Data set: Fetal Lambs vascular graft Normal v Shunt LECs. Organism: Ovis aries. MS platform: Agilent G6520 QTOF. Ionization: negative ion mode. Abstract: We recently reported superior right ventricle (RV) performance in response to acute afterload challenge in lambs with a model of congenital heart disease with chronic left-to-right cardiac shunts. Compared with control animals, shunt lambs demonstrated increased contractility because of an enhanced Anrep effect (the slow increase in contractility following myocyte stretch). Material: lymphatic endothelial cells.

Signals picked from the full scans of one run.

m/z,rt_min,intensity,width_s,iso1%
194.894,30.61,1.7e3,12,-
192.993,30.89,2.0e3,8,-
325.184,31.01,2.6e3,191,-
235.033,31.08,2.7e3,7,-
235.002,31.13,3.3e3,7,-
193.022,31.13,2.2e3,5,-
292.893,31.18,1.8e3,7,-
249.014,31.24,8.0e3,243,-
235.034,31.26,2.5e3,6,-
235.002,31.28,3.5e3,6,-
282.252,31.34,2.1e3,125,-
193.035,31.34,1.8e3,10,-
192.993,31.36,2.3e3,11,-
249.012,31.41,7.9e3,10,-
171.138,31.49,2.6e3,244,-
175.043,31.63,1.9e4,379,-
194.893,31.63,1.7e3,8,-
192.994,31.64,2.2e3,10,-
302.986,31.68,2.0e3,12,-
292.891,31.76,1.8e3,63,-
141.016,31.83,2.2e3,124,-
279.232,31.84,6.2e3,311,21
194.890,31.89,1.8e3,22,-
143.107,31.91,2.3e3,310,-
408.860,31.96,1.7e3,59,-
151.055,32.03,4.4e3,285,-
302.988,32.04,2.4e3,221,-
311.169,32.06,3.0e3,46,-
242.966,32.09,5.5e3,343,-
157.123,32.09,4.2e3,329,-
282.251,32.09,2.3e3,42,-
881.025,32.09,1.8e3,71,25
115.076,32.09,1.7e3,101,-
199.169,32.11,1.7e3,27,-
119.036,32.13,2.7e4,811,9
217.002,32.13,5.3e3,350,10
956.974,32.13,3.7e3,175,-
249.012,32.14,8.5e3,45,-
410.856,32.14,1.8e3,176,-
968.000,32.16,7.9e3,242,18
